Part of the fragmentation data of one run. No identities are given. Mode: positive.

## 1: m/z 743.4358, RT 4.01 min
**Big peaks (over 30%)** 726.344	593.703	700.050	510.126	741.407	103.999	734.973	740.222	585.199	699.034	719.750	357.146	613.285	697.698

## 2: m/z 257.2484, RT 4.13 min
**Big peaks (over 30%)** 257.249	235.032	125.097	255.149	143.090	223.050
**Mid-size peaks (10 to 30%)** 216.070	113.058	127.080	255.068	150.014	89.936

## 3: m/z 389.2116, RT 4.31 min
**Big peaks (over 30%)** 389.214
**Mid-size peaks (10 to 30%)** 191.044	291.086	364.952	225.106	134.027	217.136	277.151	293.079	338.111	175.077	281.075	167.031	77.043

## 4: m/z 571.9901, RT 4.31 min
**Big peaks (over 30%)** 571.993	569.293	569.361	293.183	373.188	569.694	285.853	555.672	387.158	565.318	230.136	539.063	147.048	177.110

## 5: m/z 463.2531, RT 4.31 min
**Big peaks (over 30%)** 463.252
**Mid-size peaks (10 to 30%)** 269.092	164.101	205.030	234.114	446.244	461.255	275.170	258.157	381.217	270.069	448.235	233.068	207.076

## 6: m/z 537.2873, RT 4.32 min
**Big peaks (over 30%)** 537.284	535.294
**Mid-size peaks (10 to 30%)** 535.331	459.224	501.198	205.090	253.075	334.021	425.285	164.956	151.089	385.109	134.087	314.035

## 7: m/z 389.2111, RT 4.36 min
**Big peaks (over 30%)** 389.213
**Mid-size peaks (10 to 30%)** 373.226	387.262	125.909	149.021	359.142	319.099	227.120	231.121	122.066	291.099	333.181	263.063	383.166

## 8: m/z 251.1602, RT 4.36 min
**Big peaks (over 30%)** 251.159
**Mid-size peaks (10 to 30%)** 249.115	194.110
**Small peaks (up to 10%)** 183.069	152.076	217.045	128.064	167.159	191.102	209.160	191.950	234.163	178.076	158.011

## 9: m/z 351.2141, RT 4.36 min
**Big peaks (over 30%)** 351.215
**Mid-size peaks (10 to 30%)** 349.207	349.156	335.204	221.131
**Small peaks (up to 10%)** 331.218	181.052	191.961	201.149	259.169	269.141	161.104	149.082	217.162

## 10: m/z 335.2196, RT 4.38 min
**Big peaks (over 30%)** 335.217
**Mid-size peaks (10 to 30%)** 303.078	321.864	242.158	283.120	166.086	277.173	223.101	293.198	251.125	240.170	167.073	224.026	221.054

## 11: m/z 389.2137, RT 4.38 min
**Big peaks (over 30%)** 389.210	373.226	149.024	225.094	361.050	163.073	165.133	185.119	372.942	157.085	350.911	143.049	195.065	274.130

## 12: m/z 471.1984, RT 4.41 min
**Big peaks (over 30%)** 309.153	310.149	295.175	276.154	467.755	435.300	357.180	221.142	382.115	91.053	200.064	469.172	131.048	207.073

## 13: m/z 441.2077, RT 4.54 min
**Big peaks (over 30%)** 441.209	261.108
**Mid-size peaks (10 to 30%)** 171.031	291.154	360.660	213.093	109.065	246.098	119.085	239.126	352.019	438.229
**Small peaks (up to 10%)** 214.027	149.060

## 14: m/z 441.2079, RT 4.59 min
**Big peaks (over 30%)** 261.109	441.205	313.140	209.091	394.852
**Mid-size peaks (10 to 30%)** 351.108	177.052	287.113	262.120	150.063	403.216	263.031	141.069	423.186

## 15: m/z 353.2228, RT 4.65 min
**Big peaks (over 30%)** 353.227	184.079
**Mid-size peaks (10 to 30%)** 347.771	150.134	351.173	335.244	167.080	250.987	167.144	312.204	331.037	351.207	161.096	295.182

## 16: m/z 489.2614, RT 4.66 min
**Big peaks (over 30%)** 191.124	413.258	326.159	313.104	262.122	487.269	145.018	339.166	303.671	377.151	117.063	410.677	472.286	223.092

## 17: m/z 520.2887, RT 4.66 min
**Big peaks (over 30%)** 518.317	410.181	498.653	517.766	196.070	219.132	279.189	520.282	424.284	279.146	366.112	309.200	450.936	502.295

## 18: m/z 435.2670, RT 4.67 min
**Big peaks (over 30%)** 435.268	433.238	419.203
**Mid-size peaks (10 to 30%)** 226.082	233.159	183.088	194.118	261.114	285.160	182.878	358.230	149.060	293.133	263.092

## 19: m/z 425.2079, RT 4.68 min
**Big peaks (over 30%)** 425.213
**Mid-size peaks (10 to 30%)** 389.130	228.165	158.036	167.010	409.242	208.122	209.102	343.066	365.134	232.084	215.149	267.163	341.229

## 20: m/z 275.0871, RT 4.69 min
**Big peaks (over 30%)** 275.090
**Mid-size peaks (10 to 30%)** 237.056	116.034	193.972	264.204	184.983	99.987	249.149	173.094	230.088	254.118	206.009	213.108	236.080

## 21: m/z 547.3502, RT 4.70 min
**Big peaks (over 30%)** 367.737	249.151	542.465	208.105	153.129	403.173	248.000	327.026	343.239	355.981	539.728	191.108	261.104	527.284

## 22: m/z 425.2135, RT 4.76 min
**Big peaks (over 30%)** 425.216
**Mid-size peaks (10 to 30%)** 405.250	423.194	121.103	423.229	239.132	223.128	261.156	111.044	151.096	324.189	261.104	397.201	370.195

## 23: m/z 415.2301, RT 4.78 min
**Big peaks (over 30%)** 415.229
**Mid-size peaks (10 to 30%)** 227.119	413.254	345.166	231.088	221.152	397.217	287.160	398.274	228.136	227.139	246.045	246.226	251.113

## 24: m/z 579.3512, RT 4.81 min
**Big peaks (over 30%)** 577.351	323.111	556.616	471.460	332.190	519.280	216.137	289.790	466.216	245.141	307.160	577.323	279.159	339.184

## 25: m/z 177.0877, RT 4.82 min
**Big peaks (over 30%)** 177.086	175.006	105.039	137.095	175.108	157.997	166.111	116.981
**Mid-size peaks (10 to 30%)** 157.132	160.082

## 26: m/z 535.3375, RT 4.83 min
**Big peaks (over 30%)** 533.299	535.331	449.269	455.101	533.173	321.122	179.061	177.049	533.233	221.120	303.190	308.190	313.126	135.130

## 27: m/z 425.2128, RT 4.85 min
**Big peaks (over 30%)** 425.216	423.271	407.240	283.124	407.188
**Mid-size peaks (10 to 30%)** 423.237	382.199	183.088	411.230	167.021	219.138	387.248	400.436	209.157

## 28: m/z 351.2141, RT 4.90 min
**Big peaks (over 30%)** 351.214
**Mid-size peaks (10 to 30%)** 349.147	349.190	253.183	95.085	232.940	123.016	221.122	329.120	289.150	349.243	127.075	181.057	232.157

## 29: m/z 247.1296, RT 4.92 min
**Big peaks (over 30%)** 247.129
**Mid-size peaks (10 to 30%)** 117.926	130.170	135.049	185.783	105.067	172.090	129.839	195.082	205.041	178.115	205.130	207.035	217.086

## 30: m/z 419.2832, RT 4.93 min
**Big peaks (over 30%)** 417.212	285.695	187.853	227.093	315.189	414.931	203.176	287.197	417.270	298.343	318.750	324.132	371.229	207.093

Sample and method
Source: Homo sapiens
MS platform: maXis
Study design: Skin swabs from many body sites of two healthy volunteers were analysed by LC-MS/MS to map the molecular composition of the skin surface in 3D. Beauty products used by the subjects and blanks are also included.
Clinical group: healthy
Material: skin swab
Method: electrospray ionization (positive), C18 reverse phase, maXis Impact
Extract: ethanol-water (1:1)
Dataset: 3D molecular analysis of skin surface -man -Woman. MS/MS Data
